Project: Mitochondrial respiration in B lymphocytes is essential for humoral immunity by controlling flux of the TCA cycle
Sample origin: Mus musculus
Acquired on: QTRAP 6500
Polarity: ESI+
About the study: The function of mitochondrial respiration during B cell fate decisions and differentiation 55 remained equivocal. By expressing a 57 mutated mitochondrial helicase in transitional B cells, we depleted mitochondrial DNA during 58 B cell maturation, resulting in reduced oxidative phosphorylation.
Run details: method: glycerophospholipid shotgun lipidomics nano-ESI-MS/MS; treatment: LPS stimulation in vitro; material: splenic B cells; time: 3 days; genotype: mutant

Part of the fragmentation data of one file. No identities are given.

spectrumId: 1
x: [706.47,732.50,733.53,734.51,746.56,758.50,760.54,761.32,761.60,786.51]
intensity: [24,73,25,52,45,23,100,25,40,40]

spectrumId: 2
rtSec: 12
x: [706.48,732.50,733.54,734.56,746.57,758.43,758.68,760.54,761.53,786.56]
intensity: [25,62,25,54,49,27,30,100,46,43]

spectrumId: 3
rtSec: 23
x: [732.31,732.57,734.46,734.68,746.38,746.65,760.58,761.41,761.64,786.46]
intensity: [57,64,45,43,38,38,100,40,40,34]

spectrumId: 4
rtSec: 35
x: [732.41,732.60,733.52,734.40,734.64,746.58,758.46,760.56,761.56,786.56]
intensity: [56,67,29,43,42,52,29,100,47,43]

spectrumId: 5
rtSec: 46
x: [732.55,733.51,734.45,734.70,746.32,746.60,758.54,760.56,761.52,786.56]
intensity: [62,33,46,41,28,40,30,100,38,37]

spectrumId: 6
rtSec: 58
x: [732.52,733.63,734.51,746.56,758.63,760.42,760.64,761.56,786.47,786.70]
intensity: [60,28,43,39,28,98,100,40,41,42]

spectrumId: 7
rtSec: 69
x: [706.38,706.60,732.55,733.46,733.69,734.51,746.56,758.55,760.55,761.57]
intensity: [34,39,91,34,29,78,74,30,100,41]

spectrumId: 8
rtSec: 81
x: [732.37,732.64,733.54,734.51,746.46,746.70,760.55,761.43,761.69,786.55]
intensity: [59,58,28,46,42,48,100,37,38,39]

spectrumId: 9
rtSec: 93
x: [706.42,706.68,720.52,732.52,733.54,734.47,786.56,787.46,787.70,788.57]
intensity: [42,39,30,100,55,95,81,27,29,28]

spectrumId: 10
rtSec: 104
x: [706.38,732.54,733.38,733.59,734.55,746.56,758.52,760.55,761.55,786.57]
intensity: [22,49,21,22,44,44,33,100,40,30]

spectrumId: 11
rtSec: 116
x: [732.55,734.38,734.64,746.46,746.70,758.60,760.56,761.55,786.56,788.58]
intensity: [51,35,35,36,39,26,100,42,30,24]

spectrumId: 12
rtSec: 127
x: [732.36,732.63,734.46,734.69,746.57,758.46,758.69,760.60,761.56,786.56]
intensity: [53,55,51,39,65,29,27,100,32,43]

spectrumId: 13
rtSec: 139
x: [732.44,732.69,734.47,734.68,746.56,758.55,760.57,761.37,761.64,786.59]
intensity: [60,50,55,53,43,32,100,38,43,38]

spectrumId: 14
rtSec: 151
x: [732.38,732.64,734.54,746.57,758.37,758.64,760.38,760.65,761.52,786.58]
intensity: [50,49,40,40,24,25,92,100,37,38]

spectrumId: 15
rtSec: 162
x: [732.54,734.41,734.63,746.58,758.53,760.42,760.70,761.41,761.64,786.57]
intensity: [75,47,53,48,29,80,100,40,42,40]

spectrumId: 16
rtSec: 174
x: [732.51,734.55,746.56,758.54,760.37,760.64,761.47,761.70,786.41,786.64]
intensity: [94,66,63,47,99,100,38,41,43,45]

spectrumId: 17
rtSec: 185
x: [732.37,732.62,734.52,746.46,746.70,758.51,760.44,760.70,761.56,786.56]
intensity: [70,60,53,35,38,35,96,100,52,39]

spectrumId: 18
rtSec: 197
x: [706.52,732.41,732.64,733.52,734.54,746.55,758.54,760.56,761.55,786.56]
intensity: [27,44,43,17,36,33,25,100,40,29]

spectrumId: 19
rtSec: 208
x: [732.46,732.68,733.54,734.51,746.55,760.37,760.64,761.55,786.46,786.69]
intensity: [73,74,44,68,62,94,100,48,43,47]

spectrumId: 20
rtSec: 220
x: [732.51,734.37,734.63,746.45,746.69,758.52,760.54,761.57,786.51,786.75]
intensity: [67,48,47,46,40,33,100,43,40,31]

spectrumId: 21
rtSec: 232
x: [732.43,732.69,733.54,734.47,734.69,746.56,758.53,760.55,761.56,786.57]
intensity: [55,49,25,43,42,47,26,100,40,37]

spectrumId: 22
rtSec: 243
x: [706.47,732.41,732.63,734.37,734.64,746.56,760.55,761.46,761.69,786.56]
intensity: [27,65,65,45,45,47,100,42,39,39]

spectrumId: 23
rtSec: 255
x: [706.47,732.37,732.63,734.56,746.55,760.41,760.65,761.56,786.47,786.69]
intensity: [26,63,65,51,42,82,100,46,51,46]

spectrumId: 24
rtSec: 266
x: [706.49,732.50,733.60,734.54,746.57,758.55,760.55,761.38,761.66,786.60]
intensity: [22,62,24,52,51,31,100,41,57,47]

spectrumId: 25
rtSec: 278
x: [732.45,732.69,734.51,746.44,746.71,760.55,761.44,761.69,786.48,786.69]
intensity: [72,63,48,43,48,100,35,36,36,39]

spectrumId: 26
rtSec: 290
x: [732.52,733.51,734.52,746.51,746.75,758.52,760.41,760.64,761.55,786.59]
intensity: [55,20,43,35,28,25,100,96,36,37]

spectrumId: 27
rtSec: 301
x: [706.40,732.50,734.38,734.64,746.51,746.75,758.51,760.57,761.54,786.57]
intensity: [22,60,45,42,39,23,26,100,31,51]

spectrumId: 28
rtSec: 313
x: [732.46,732.68,734.31,734.60,746.53,758.46,760.55,761.40,761.65,786.54]
intensity: [63,58,27,38,43,22,100,35,40,38]

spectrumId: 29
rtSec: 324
x: [732.25,732.41,732.64,734.43,734.69,746.47,746.69,760.55,761.52,786.56]
intensity: [25,41,38,35,36,37,34,100,38,37]

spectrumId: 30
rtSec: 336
x: [732.40,732.63,733.59,734.52,746.57,758.64,760.47,760.69,761.56,786.56]
intensity: [67,64,28,51,53,29,99,100,48,46]
